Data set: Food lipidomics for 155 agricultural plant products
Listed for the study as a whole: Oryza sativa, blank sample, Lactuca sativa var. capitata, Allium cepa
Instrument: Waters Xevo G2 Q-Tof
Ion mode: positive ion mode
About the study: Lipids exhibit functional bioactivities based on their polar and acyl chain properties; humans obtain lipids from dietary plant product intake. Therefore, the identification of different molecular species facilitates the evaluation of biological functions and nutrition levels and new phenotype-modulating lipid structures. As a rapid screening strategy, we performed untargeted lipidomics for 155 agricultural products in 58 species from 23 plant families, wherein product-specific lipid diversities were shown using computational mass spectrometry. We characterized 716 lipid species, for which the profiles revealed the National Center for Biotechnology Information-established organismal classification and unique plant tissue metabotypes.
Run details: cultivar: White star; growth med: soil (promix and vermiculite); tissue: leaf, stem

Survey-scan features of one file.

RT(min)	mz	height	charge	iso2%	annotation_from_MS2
3.31	784.5157	3.8e3	1	-
3.31	772.5405	1.7e3	1	-
3.33	734.4976	3.6e3	1	-
3.34	338.3410	4.1e4	1	-
3.34	986.5744	2.0e3	-	-
3.34	425.7980	2.0e3	2	-
3.34	851.5988	1.9e3	-	-
3.34	545.4555	3.5e3	1	-
3.34	808.5530	2.9e3	1	-
3.34	717.4689	2.4e3	-	-
3.36	858.5378	7.9e4	1	19
3.36	941.5980	3.9e3	-	-
3.36	798.5643	2.9e3	-	-
3.36	952.6081	2.7e3	-	-
3.36	818.5551	2.5e3	1	-
3.36	850.5850	2.1e3	-	-
3.38	397.3817	5.9e4	-	-
3.38	594.4719	3.9e4	1	8
3.45	551.4225	4.2e5	1	10
3.45	568.4257	6.4e4	-	-
3.45	569.4306	5.4e4	1	-
3.45	533.4132	8.9e3	1	-
3.45	459.3639	8.0e3	-	-
3.45	953.5653	5.4e3	-	-
3.45	175.1476	3.7e3	-	-
3.45	346.2580	1.7e3	-	-
3.47	740.5223	1.8e4	1	-
3.47	567.4181	1.6e4	-	-
3.47	613.4244	1.6e4	-	-
3.47	585.4284	1.4e4	1	-
3.47	724.4899	6.3e3	-	-
3.47	337.2683	2.2e3	-	-
3.51	954.6130	1.3e6	1	17
3.51	834.5376	5.3e4	-	-
3.51	775.5346	1.4e4	-	-
3.51	836.5411	1.1e4	-	-
3.51	784.5443	4.7e3	-	-
3.51	757.5197	3.5e3	-	-
3.55	571.4709	1.1e5	1	-
3.55	860.5526	2.0e4	-	-
3.55	850.5444	6.9e3	-	-
3.55	833.5210	5.3e3	-	-
3.55	851.3846	3.1e3	-	-
3.55	377.2843	2.4e3	-	-
3.55	905.5986	2.1e3	-	-
3.62	778.5358	2.9e5	1	-	C44H76NO8P [M+H]+
3.62	762.5250	1.5e5	1	-	PG 34:3, C40H73O10P [M+NH4]+
3.62	573.4859	1.2e5	1	-
3.62	745.4978	8.5e4	1	-	C40H73O10P [M+H]+
3.62	1489.9897	2.0e4	-	-
3.62	1523.0289	1.2e4	1	32
3.62	1508.0242	1.0e4	-	-
3.62	1492.0001	8.5e3	-	-
3.62	765.5352	3.8e3	-	-
3.62	415.2255	2.1e3	-	-
3.65	726.5045	3.3e4	1	-
3.65	788.5400	8.2e3	-	-
3.65	790.5414	5.3e3	1	-
3.65	1487.0066	3.1e3	-	-
3.65	710.4836	2.7e3	-	-
3.69	956.6275	3.8e5	1	-
3.69	551.4233	8.4e4	1	-
3.69	852.5557	3.5e4	-	-
3.69	835.5300	3.5e4	-	-
3.69	568.4255	2.7e4	1	12
3.69	742.5285	3.7e3	-	-
3.72	429.3742	1.1e4	-	-
3.72	755.5375	3.6e3	-	-
3.72	585.4262	1.7e3	-	-
3.76	792.5606	3.1e6	1	14
3.76	613.4814	4.0e5	1	-
3.76	775.5333	4.0e4	1	20
3.76	335.2573	3.4e4	-	-
3.76	833.5879	1.4e4	-	-
3.76	337.2711	7.8e3	-	-
3.76	759.5286	2.6e3	-	-
3.80	780.5524	4.3e5	1	-	C44H78NO8P [M+H]+
3.80	764.5425	1.1e5	-	-	PG 34:2, C40H75O10P [M+NH4]+
3.80	575.5017	9.5e4	1	9
3.80	747.5164	6.4e4	1	12
3.80	738.5077	4.3e4	-	-
3.80	1527.0667	1.4e4	-	-
3.80	766.5491	1.2e4	-	-
3.80	1477.0358	5.1e3	1	-
3.83	932.6308	5.0e5	1	18
3.83	728.5217	4.2e4	1	29
3.83	591.4985	2.9e4	-	-
3.83	1491.0487	1.9e4	1	41
3.83	702.5072	1.7e4	1	-
3.83	1465.0291	8.0e3	1	78
3.83	743.5419	6.1e3	-	-
3.83	685.4820	3.4e3	1	-
3.87	768.5598	2.2e4	1	-
3.87	549.4876	1.9e4	-	-
3.87	711.4951	8.9e3	1	-
3.87	599.5039	8.1e3	1	-
3.87	721.5000	7.7e3	-	-
3.87	429.3721	6.4e3	-	-
3.90	958.6475	1.3e5	1	-
3.90	721.5091	3.0e3	-	-
3.90	586.5201	2.7e3	1	-
3.90	807.5751	2.1e3	-	-
3.94	756.5526	7.2e5	1	-	PC 34:3, C42H78NO8P [M+H]+
3.94	551.5021	3.4e4	1	-
3.94	1539.1187	2.7e4	-	-
3.94	1506.0856	6.5e3	1	-
3.94	1479.0763	2.9e3	-	-
3.97	782.5681	1.6e6	1	13
3.97	794.5767	5.8e5	1	15
3.97	714.5058	1.2e5	1	-	PE 34:3, C39H72NO8P [M+H]+
3.97	615.4971	8.5e4	-	-
3.97	1564.1320	3.6e4	1	44
3.97	744.5532	2.3e4	1	12
3.97	1496.0731	2.2e4	-	-
3.97	1498.0782	9.5e3	-	-
3.97	783.4623	5.3e3	-	-
3.97	597.4879	5.2e3	-	-
3.97	337.2735	4.7e3	1	-
3.97	1454.0159	3.1e3	1	-
4.02	740.5226	2.5e5	1	-	PE 36:4, C41H74NO8P [M+H]+
4.02	704.5229	6.1e4	1	11
4.02	1469.0615	3.3e4	1	-
4.02	577.5175	2.2e4	1	-
4.02	766.5584	1.8e4	-	-
4.02	1481.0541	1.5e4	-	-
4.02	687.4949	1.3e4	1	-
4.02	946.6458	7.0e3	1	-
4.02	1443.0466	6.8e3	1	36
4.02	1428.0167	6.4e3	1	-
4.02	688.4961	6.4e3	-	-
4.02	1517.0720	5.8e3	-	-
4.02	1472.0680	5.1e3	-	-
4.02	750.5583	1.8e3	-	-
4.05	934.6464	2.5e5	1	-
4.05	593.5139	9.1e3	-	-
4.05	840.6218	3.6e3	-	-
4.05	601.5139	3.0e3	-	-
4.09	808.5840	1.8e4	1	-
4.09	732.5544	1.1e4	-	-
4.09	767.5490	2.2e3	-	-
4.09	322.2658	1.9e3	-	-
4.12	1541.1293	1.2e4	-	-
4.12	1515.1157	3.3e3	-	-
4.12	425.4356	3.2e3	-	-
4.12	1446.0675	3.0e3	-	-
4.15	758.5678	1.9e6	1	11	PC 34:2, C42H80NO8P [M+H]+
4.15	770.5755	1.0e5	1	-
4.15	1516.1314	8.3e4	1	46
4.15	1512.1112	3.3e3	-	-
4.15	1499.0946	2.3e3	-	-
4.15	760.4707	2.0e3	-	-
4.19	716.5210	5.9e5	1	11	PE 34:2, C39H74NO8P [M+H]+
4.19	796.5914	2.6e5	1	16
4.19	960.6612	7.5e4	1	18
4.19	1474.0855	5.8e4	1	-
4.19	1433.0425	5.7e4	-	-
4.19	617.5130	3.7e4	-	-
4.19	1495.0865	2.0e4	1	37
4.19	599.5055	4.8e3	-	-
4.19	816.6222	4.1e3	-	-
4.19	335.2593	1.9e3	-	-
4.23	1500.0958	1.4e4	1	-
4.23	1542.1387	1.4e4	1	41
4.23	919.5579	4.9e3	1	31
4.23	951.5881	2.4e3	-	-
4.23	1459.0638	2.1e3	-	-
4.27	784.5809	4.6e5	1	14
4.27	742.5345	3.9e4	1	-	PE 36:3, C41H76NO8P [M+H]+
4.27	1568.1588	5.3e3	-	-
4.27	706.5382	5.2e3	1	-
4.27	746.5669	4.5e3	1	-
4.27	923.5105	3.1e3	1	-
4.27	1570.1571	2.4e3	-	-
4.27	1473.0798	1.7e3	-	-
4.30	614.5479	1.8e4	1	-
4.30	936.6588	1.8e4	-	-
4.30	579.5310	7.1e3	-	-
4.30	842.6331	2.6e3	1	-
4.30	704.5126	2.0e3	-	-
4.33	810.5984	6.3e4	1	15	PC 38:4, C46H84NO8P [M+H]+
4.33	430.3779	4.3e4	-	-
4.33	748.5821	2.0e4	1	-
4.33	770.5613	9.2e3	-	-
4.33	730.5343	8.1e3	-	-
4.33	732.5500	6.6e3	-	-
4.33	1526.1094	3.1e3	-	-
4.37	772.5857	1.2e5	1	13
4.37	593.5108	1.2e4	-	-
4.37	734.5653	1.1e4	1	-
4.37	313.2740	5.7e3	-	-
4.37	778.5349	2.4e3	-	-
4.37	603.5345	2.2e3	1	-
4.44	962.6733	2.9e4	-	-
4.48	907.5173	4.1e5	1	40
4.48	718.5343	1.4e4	1	10	PE 34:1, C39H76NO8P [M+H]+
4.48	750.6009	5.9e3	-	-
4.48	839.6276	2.4e3	-	-
4.48	568.4270	1.8e3	-	-
4.48	569.4332	1.7e3	1	-
4.51	760.5811	1.6e5	1	15	C42H82NO8P [M+H]+
4.55	798.6044	6.5e4	1	16
4.55	632.5222	5.8e4	1	-	C39H70NO5+
4.55	619.5272	9.5e3	1	-
4.55	615.4951	6.1e3	-	-
4.55	803.5599	3.4e3	-	-
4.58	781.5647	2.3e3	-	-
4.58	988.6924	1.7e3	1	-
4.61	786.5973	2.7e5	1	15	C44H85NO8P+
4.61	744.5521	4.0e4	1	10
4.61	734.5999	5.9e3	1	-
4.63	770.5685	4.1e3	1	-
4.63	844.6511	2.9e3	-	-
4.63	771.5667	2.1e3	-	-
4.65	812.6129	2.0e4	1	17	PC 38:3, C46H86NO8P [M+H]+
4.65	537.5329	7.8e3	-	-
4.65	774.6027	6.5e3	1	-
4.65	603.4963	2.5e3	-	-
4.68	451.4491	4.3e3	1	-
4.68	784.6622	1.8e3	-	-
4.71	907.5200	6.9e4	1	43
4.71	776.6118	4.1e4	1	-
4.71	449.4705	8.1e3	-	-
4.71	911.5272	3.1e3	-	-
4.71	906.5780	3.0e3	-	-
4.71	885.5521	3.0e3	-	-
4.71	468.4816	2.3e3	-	-
4.71	975.5588	1.7e3	1	-
4.74	608.5228	8.3e4	1	12
4.74	495.4759	2.9e3	-	-
4.74	887.5550	2.6e3	1	-
4.78	608.5219	1.1e5	1	9
4.78	816.6501	8.3e3	-	-
4.78	335.2579	3.9e3	-	-
4.78	613.4773	3.4e3	-	-
4.81	634.5376	1.6e5	1	11
4.81	465.4648	8.0e4	1	6
4.81	482.4920	2.8e4	1	6
4.81	617.5116	1.9e4	-	-
4.81	800.6206	1.2e4	1	14
4.81	523.5175	9.1e3	1	-
4.81	337.2741	5.1e3	-	-
4.81	596.5214	3.7e3	-	-
4.81	573.4844	3.2e3	1	-
4.81	450.4732	2.9e3	-	-
4.81	640.4942	2.5e3	-	-
4.85	599.5002	4.2e3	1	-
4.88	778.6295	3.4e4	1	8
4.92	891.5244	1.1e4	1	-
4.92	481.4970	4.8e3	-	-
4.94	798.6395	2.2e3	-	-
4.94	660.5584	1.8e3	1	-
4.96	544.5082	2.7e4	-	-
4.96	789.6180	5.0e3	-	-
4.96	761.5830	3.9e3	-	-
4.96	546.5189	2.0e3	-	-
4.99	632.5612	2.1e4	1	-
4.99	616.5346	4.9e3	1	-
5.02	465.4661	2.7e4	1	-
5.02	830.6692	1.7e3	-	-
5.05	610.5393	3.0e5	1	10	DG 34:2, C37H68O5 [M+NH4]+
5.05	663.4531	3.3e4	-	-	Tris(2,4-di-tert-butylphenyl)phosphate, C42H63O4P [M+H]+
5.05	313.2738	3.0e4	-	-
5.05	762.6340	2.3e4	1	6
5.05	337.2746	1.9e4	-	-
5.05	680.4814	9.1e3	-	-
5.05	772.5834	6.1e3	1	-
5.05	594.5179	5.4e3	-	-
5.05	651.5651	4.8e3	-	-
5.05	263.2386	4.0e3	-	-
5.05	611.4684	2.4e3	-	-
5.08	575.5026	2.2e4	1	-
5.12	636.5549	4.2e4	1	12	DG 36:3, C39H70O5 [M+NH4]+
5.12	814.6301	1.6e4	1	14	PC 38:2, C46H88NO8P [M+H]+
5.12	479.4808	7.3e3	-	-
5.12	804.6277	2.3e3	-	-
5.15	885.5515	5.2e4	1	21
5.15	805.6498	6.4e3	-	-
5.15	654.5980	2.5e3	-	-
5.21	1340.3104	2.0e3	1	-
5.22	893.5414	7.7e5	1	37
5.22	894.3676	2.7e3	-	-
5.24	894.6345	5.9e3	-	-
5.24	895.4050	2.9e3	-	-
5.24	637.5614	2.3e3	1	-
5.25	892.5344	9.8e4	-	-
5.25	893.6304	5.8e3	-	-
5.25	891.5250	5.0e3	-	-
5.25	570.4433	4.8e3	1	-
5.25	937.5382	4.4e3	1	-
5.27	844.6863	1.0e4	1	-	C48H93NO10 [M+H]+
5.27	907.5232	5.7e3	1	50
5.29	495.4747	3.2e3	-	-
5.29	951.5974	2.3e3	1	-
5.29	624.5558	2.2e3	1	17
5.32	552.4314	2.5e4	1	-
5.32	758.5678	5.9e3	1	-	PC 34:2, C42H80NO8P [M+H]+
5.32	815.6357	2.6e3	-	-
5.35	806.6616	1.1e4	1	17
5.35	852.6719	2.7e3	-	-
5.35	840.6352	1.9e3	-	-
5.37	782.5674	3.8e3	1	-
5.37	577.5127	2.5e3	-	-
5.37	313.2741	2.3e3	-	-
5.37	784.5788	2.3e3	-	-
5.39	612.5558	2.1e4	1	-
5.39	840.6484	2.8e3	1	-
5.39	760.5852	1.8e3	-	-
5.39	595.5271	1.8e3	-	-
5.41	564.4978	1.1e4	-	-
5.41	784.6569	9.9e3	1	-
5.41	826.6830	3.7e3	1	-
5.41	554.4412	2.3e3	-	-
5.41	551.4196	1.9e3	-	-
5.44	749.6229	2.0e4	1	15
5.44	535.4282	1.1e4	1	11
5.44	545.5072	3.8e3	-	-
5.44	875.5318	3.1e3	1	-
5.48	572.5388	2.6e5	1	10
5.48	630.5912	1.7e4	-	-
5.48	791.6632	2.6e3	-	-
5.48	812.6168	2.5e3	-	-
5.48	1019.7813	1.7e3	-	-
5.51	1465.0750	1.8e4	-	-
5.51	1467.0858	1.2e4	-	-
5.51	1464.0648	3.1e3	-	-
5.51	858.6950	2.4e3	-	-
5.55	893.5411	1.5e5	1	41
5.55	800.6158	2.9e4	1	-	PE 40:2, C45H86NO8P [M+H]+
5.55	638.5709	2.8e4	1	-	C39H76NO5+
5.55	892.5340	1.4e4	-	-
5.58	664.5890	2.7e3	-	-
5.61	640.6201	2.0e4	1	-
5.63	828.6691	7.5e3	1	12
5.64	854.6826	4.3e4	1	18
5.66	682.6311	2.6e4	1	13
5.66	1002.7563	9.4e3	1	24
5.66	652.6187	3.9e3	1	-
5.66	915.5618	2.4e3	1	27
5.68	979.7539	6.2e3	-	-
5.68	995.7730	2.7e3	1	-
5.68	907.5881	2.2e3	1	-
5.71	915.5508	1.8e3	-	-
5.73	586.5531	1.0e4	1	10
5.73	826.6285	8.5e3	1	-
5.73	816.6471	7.4e3	1	14
5.73	978.7591	3.8e3	-	-
5.74	872.7152	1.0e4	1	18
5.74	664.5850	2.8e3	1	16
5.76	887.5640	3.6e3	1	-
5.77	814.6277	1.5e4	1	-	C46H89NO8P+
5.77	842.6699	1.2e4	-	-	PC 40:2, C48H92NO8P [M+H]+
5.77	869.5555	6.5e3	1	-
5.77	784.6542	1.8e3	-	-
5.81	1026.7692	4.1e3	1	30
5.81	1053.7663	3.7e3	-	-
5.81	558.5216	3.4e3	1	-
5.81	540.5111	2.4e3	-	-
5.82	1052.7754	6.6e3	1	26
5.84	872.6511	1.8e3	-	-
5.86	830.6863	5.0e4	1	19	C51H92NO7+
5.86	684.6494	2.3e4	1	10
5.86	804.6693	1.2e4	1	15
5.86	654.6394	7.3e3	1	15
5.86	395.3658	6.2e3	1	-
5.86	401.2874	2.9e3	1	-
5.88	872.5729	6.6e3	-	-
5.88	517.2950	6.5e3	1	102
5.88	901.5513	2.4e3	1	-
5.91	666.6374	6.2e4	1	11
5.91	798.6394	4.9e3	1	-
5.91	604.5259	4.4e3	-	-
5.91	868.6807	2.7e3	-	-
5.93	856.7019	8.5e4	1	20
5.93	724.6915	2.5e3	-	-
5.96	856.6996	6.4e4	1	26
5.96	592.5294	6.2e3	1	-
5.96	397.3784	2.3e3	-	-
5.99	600.5697	1.5e5	1	10
5.99	818.6865	1.8e4	1	-
5.99	747.6081	4.4e3	-	-
5.99	783.6516	2.8e3	-	-
6.03	828.6471	8.7e4	1	-	PE 42:2, C47H90NO8P [M+H]+
6.03	748.6103	3.7e3	-	-
6.03	1002.7548	2.0e3	-	-
6.07	871.5729	1.2e6	1	18
6.07	870.5954	1.7e3	-	-
6.09	668.6540	6.3e4	1	11
6.09	648.6087	1.0e4	1	-
6.09	1030.7946	2.2e3	-	-
6.13	844.6966	3.4e3	-	-
6.16	832.7018	1.7e5	1	18	Sitoindoside I, C51H90O7 [M+NH4]+
6.16	397.3819	2.3e4	1	-
6.16	401.2876	8.3e3	-	-
6.16	569.4341	6.3e3	1	13
6.16	680.6601	5.3e3	1	-
6.16	782.6437	5.1e3	-	-
6.16	568.4266	4.5e3	-	-
6.16	1196.8798	2.5e3	-	-
6.16	837.6548	2.2e3	1	29
6.22	768.6642	1.0e5	1	17
